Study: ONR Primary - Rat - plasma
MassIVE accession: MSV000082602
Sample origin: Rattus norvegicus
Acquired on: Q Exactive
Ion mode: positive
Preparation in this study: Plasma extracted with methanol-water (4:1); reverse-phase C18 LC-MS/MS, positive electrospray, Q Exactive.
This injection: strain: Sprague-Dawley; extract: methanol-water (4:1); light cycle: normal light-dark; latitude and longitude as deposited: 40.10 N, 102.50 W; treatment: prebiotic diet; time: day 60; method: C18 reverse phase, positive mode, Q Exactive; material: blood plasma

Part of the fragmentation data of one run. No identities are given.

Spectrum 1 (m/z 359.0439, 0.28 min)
359.0436 100
315.0536 5
301.0377 14
287.0585 16
269.0481 57
257.0484 8
255.0327 7
204.0244 14
199.9904 18
146.0186 4
138.0525 5
134.0189 5
132.0032 9
62.9821 9

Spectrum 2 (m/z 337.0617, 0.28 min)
337.0615 100
279.0559 17
247.0663 7
233.0511 6
221.0872 6
217.0560 7
204.0242 31
203.0766 15
175.0454 9
164.0294 5
146.0188 6
140.0681 13
138.0526 7
132.0031 18

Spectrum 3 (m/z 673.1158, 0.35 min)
381.0257 29
338.0637 5
337.0617 100
315.0791 66
279.0558 6
247.0664 2
204.0249 8
203.0761 4
199.9900 6

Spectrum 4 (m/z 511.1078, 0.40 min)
406.9667 2
359.0865 2
349.0567 4
332.0468 3
331.0446 100
305.0649 15
287.0544 49
269.0446 11
243.0652 27
225.0545 17
175.1203 3
130.8832 2
99.0867 2

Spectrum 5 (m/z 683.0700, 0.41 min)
621.0125 6
540.4651 6
408.9823 10
390.9819 24
316.0845 12
315.0789 100
58.0659 5

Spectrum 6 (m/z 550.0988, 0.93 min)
346.0094 7
302.0185 8
206.1012 3
205.0971 31
189.0737 5
188.0705 100
159.0915 4
146.0600 19
144.0810 3
112.0996 5

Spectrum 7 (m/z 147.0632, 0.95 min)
147.0635 6
119.0685 17
118.0651 100
91.0542 7

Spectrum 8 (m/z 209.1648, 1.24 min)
209.1666 56
187.0655 7
139.0866 11
127.0869 11
110.0597 9
100.1120 100
100.0892 7
95.8793 8
83.0854 13
82.0653 15
55.0548 10

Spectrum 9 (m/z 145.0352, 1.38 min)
122.0192 100
118.0651 23
102.9700 2
97.0078 8
84.9597 14

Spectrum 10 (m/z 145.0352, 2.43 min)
122.0192 100
121.9662 3
97.0076 11
84.9597 12

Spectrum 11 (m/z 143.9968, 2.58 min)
122.0192 68
121.9662 2
120.9809 10
120.0235 49
102.9702 23
102.9481 4
97.0076 21
84.9598 100
78.9971 4

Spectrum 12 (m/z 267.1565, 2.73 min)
267.1562 100
225.9689 59
184.7909 7
143.0731 14
117.0571 32
102.0583 5
55.0598 5

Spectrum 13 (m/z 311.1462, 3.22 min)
311.1454 100
251.1367 14
247.1451 7
238.8165 8
152.8952 7

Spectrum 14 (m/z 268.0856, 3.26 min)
263.0799 52
245.0694 100
227.0595 45
171.0329 7
158.8251 7
144.0696 7

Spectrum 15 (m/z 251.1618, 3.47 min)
251.1613 100
186.9219 5
135.9747 4
82.0901 4
70.9152 4

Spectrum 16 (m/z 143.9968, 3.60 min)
122.0192 83
121.9663 9
121.0267 2
120.9810 9
120.0236 39
102.9703 22
97.0077 22
84.9598 100
79.0180 2
78.9972 2

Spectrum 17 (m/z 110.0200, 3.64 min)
96.0093 19
87.0041 100
81.0699 3
77.9989 3
67.0545 11

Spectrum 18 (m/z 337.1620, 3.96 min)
337.1616 100
282.0578 7
276.8743 8
152.8239 7
76.8784 7

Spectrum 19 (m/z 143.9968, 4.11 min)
122.0192 100
121.9662 16
120.9807 10
120.0235 48
104.0089 3
102.9701 21
98.0968 2
97.0077 21
88.0232 12
84.9598 97
79.0181 16
78.9973 3
60.9582 5
56.9652 5

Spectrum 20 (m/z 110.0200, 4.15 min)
96.0093 17
90.9477 2
88.0041 2
87.0041 100
81.0699 2
77.9989 6
72.9373 5
67.0546 8

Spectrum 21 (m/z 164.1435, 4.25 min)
164.1433 100
141.9801 3
140.9724 12
131.9742 5
121.0890 3
118.0347 8
113.9635 15
106.0370 15
105.0701 2
105.0335 59
100.0243 15
72.9374 3
66.0571 2

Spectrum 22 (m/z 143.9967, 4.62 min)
122.0192 100
121.9661 55
120.9807 11
120.9647 6
120.0236 37
103.9556 6
102.9702 24
97.0075 21
88.0232 10
84.9598 82
79.0182 10
62.9294 12
60.9581 6
56.9653 5

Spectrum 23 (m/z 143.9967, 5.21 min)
122.0192 69
121.9662 100
120.9808 7
120.9647 11
120.0236 21
119.9509 2
103.9555 9
102.9702 11
97.0074 11
88.0232 10
84.9598 46
79.0180 10
62.9294 15
60.9581 5

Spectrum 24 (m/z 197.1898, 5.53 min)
155.9740 8
150.9687 3
133.9751 15
132.9760 35
131.9743 56
115.9642 44
114.9658 44
113.9637 100
95.0858 4
91.0540 4
90.9475 14
81.0700 3
73.9378 14
72.9374 35

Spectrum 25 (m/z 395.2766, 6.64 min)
395.2774 100
179.9014 2
54.0752 2

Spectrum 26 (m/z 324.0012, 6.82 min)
324.0005 16
288.7328 8
264.9876 100
239.0091 16
212.9691 10
201.8445 7
198.9536 35
196.9975 13
181.9507 10
134.9488 7
125.8671 7
87.9214 6
73.8810 6

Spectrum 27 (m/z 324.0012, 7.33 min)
324.0010 36
282.9983 11
281.9911 7
264.9876 100
239.0089 21
212.9698 22
200.9717 6
198.9543 21
196.9986 12
196.9386 10
182.9948 6
181.9507 11
112.9296 7
107.0579 9

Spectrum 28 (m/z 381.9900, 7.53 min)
302.0183 59
145.0429 58
129.0474 25
125.9609 14
119.9945 10
113.9637 16
112.0993 100
102.0548 18
90.9476 46
72.9376 12
55.9348 17

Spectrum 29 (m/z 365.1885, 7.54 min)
337.1670 6
324.1615 5
320.1590 7
319.1563 82
302.1493 10
301.1458 100
299.1294 25
297.1139 5
283.1346 11
281.1200 30
279.1035 17
263.0950 3
90.9475 3
72.9373 3

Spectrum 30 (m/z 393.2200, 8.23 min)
348.1918 4
347.1883 42
330.1786 12
329.1771 100
327.1604 21
325.1461 3
311.1670 13
309.1505 28
307.1368 18
291.0417 2
156.9930 2
95.0858 3
85.8663 2
67.0545 2
